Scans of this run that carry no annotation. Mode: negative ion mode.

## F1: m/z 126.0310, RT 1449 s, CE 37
mz,intensity
52.862,286
55.030,281
65.357,218
66.304,208
71.856,999
71.921,223
74.769,221
101.532,219
126.031,977

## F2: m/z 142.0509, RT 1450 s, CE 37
mz,intensity
59.269,870
69.175,960
80.253,749
82.825,881
87.434,999

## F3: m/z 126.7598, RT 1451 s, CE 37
mz,intensity
126.905,999
127.049,7

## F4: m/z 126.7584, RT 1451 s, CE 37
mz,intensity
126.905,999
127.050,9

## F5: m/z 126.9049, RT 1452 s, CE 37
mz,intensity
126.905,999

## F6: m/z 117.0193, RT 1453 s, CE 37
mz,intensity
73.029,888
90.010,144
117.021,999

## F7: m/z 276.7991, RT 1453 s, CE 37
mz,intensity
126.905,999
276.799,626

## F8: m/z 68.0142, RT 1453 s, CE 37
mz,intensity
50.003,672
68.014,999

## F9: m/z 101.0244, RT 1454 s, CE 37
mz,intensity
84.951,999

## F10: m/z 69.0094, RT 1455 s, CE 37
mz,intensity
51.007,34
60.387,35
63.234,27
64.177,29
69.009,999

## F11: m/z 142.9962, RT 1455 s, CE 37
mz,intensity
54.469,111
58.818,113
69.634,115
75.009,999
82.788,117
93.545,119
116.026,143

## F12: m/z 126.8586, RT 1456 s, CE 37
mz,intensity
126.905,999

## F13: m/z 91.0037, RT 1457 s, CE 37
mz,intensity
61.128,531
72.345,999
75.750,507

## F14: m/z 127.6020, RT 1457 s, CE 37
mz,intensity
51.429,735
67.678,753
70.552,728
72.369,999
72.372,723

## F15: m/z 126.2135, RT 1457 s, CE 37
mz,intensity
54.286,207
74.867,182
79.043,196
79.068,176
79.153,215
126.212,999

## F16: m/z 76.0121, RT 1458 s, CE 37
mz,intensity
71.985,160
76.012,999

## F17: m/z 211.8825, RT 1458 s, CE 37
mz,intensity
126.905,999

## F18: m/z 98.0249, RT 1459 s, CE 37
mz,intensity
55.860,311
64.186,361
71.216,999
71.220,700

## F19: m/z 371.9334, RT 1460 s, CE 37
mz,intensity
126.905,999

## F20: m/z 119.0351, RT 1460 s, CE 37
mz,intensity
53.382,121
70.868,135
71.323,685
72.993,173
97.383,159
100.353,119
119.036,999

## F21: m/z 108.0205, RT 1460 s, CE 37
mz,intensity
58.599,147
64.119,138
71.229,953
90.010,999
91.804,137
97.829,145

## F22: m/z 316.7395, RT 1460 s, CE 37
mz,intensity
112.986,75
126.905,200
309.950,15
316.740,999

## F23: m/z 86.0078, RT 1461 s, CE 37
mz,intensity
51.281,435
54.999,484
83.824,589
86.008,999

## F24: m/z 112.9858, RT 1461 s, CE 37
mz,intensity
68.996,999

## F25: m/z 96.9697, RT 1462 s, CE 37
mz,intensity
78.959,999
96.970,127

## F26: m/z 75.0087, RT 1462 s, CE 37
mz,intensity
72.993,76
75.009,999

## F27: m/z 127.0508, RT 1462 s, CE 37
mz,intensity
126.905,999

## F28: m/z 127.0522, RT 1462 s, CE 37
mz,intensity
126.905,999

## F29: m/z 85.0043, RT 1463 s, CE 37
mz,intensity
57.993,70
72.353,11
85.004,999

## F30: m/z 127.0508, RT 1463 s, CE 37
mz,intensity
126.905,999
127.051,6

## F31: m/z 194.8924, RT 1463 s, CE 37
mz,intensity
126.905,999

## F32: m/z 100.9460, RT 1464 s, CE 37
mz,intensity
84.951,41
100.946,999

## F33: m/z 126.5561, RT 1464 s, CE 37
mz,intensity
126.905,999
127.049,9

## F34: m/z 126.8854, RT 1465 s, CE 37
mz,intensity
126.905,999

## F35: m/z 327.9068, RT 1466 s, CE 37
mz,intensity
126.905,999

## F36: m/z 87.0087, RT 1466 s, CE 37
mz,intensity
64.130,917
71.418,999

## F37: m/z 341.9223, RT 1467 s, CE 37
mz,intensity
126.905,999

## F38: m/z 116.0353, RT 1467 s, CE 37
mz,intensity
65.015,92
66.071,82
89.015,999
101.996,77

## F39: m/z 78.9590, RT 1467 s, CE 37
mz,intensity
65.198,21
78.959,999

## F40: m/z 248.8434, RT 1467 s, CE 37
mz,intensity
98.949,999
126.905,103
248.844,141

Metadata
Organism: Mus musculus
Mass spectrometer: Thermo Q Exactive Plus Orbitrap
Material: primary hepatocytes
Treatment: 5 mM glutamine resupply after glutamine-free medium
Time: 60 min after glutamine
Genotype: GLS2 knockout
Sample: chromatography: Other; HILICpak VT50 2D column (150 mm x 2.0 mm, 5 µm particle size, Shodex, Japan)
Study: GLS2KO vs WT mouse hepatocytes
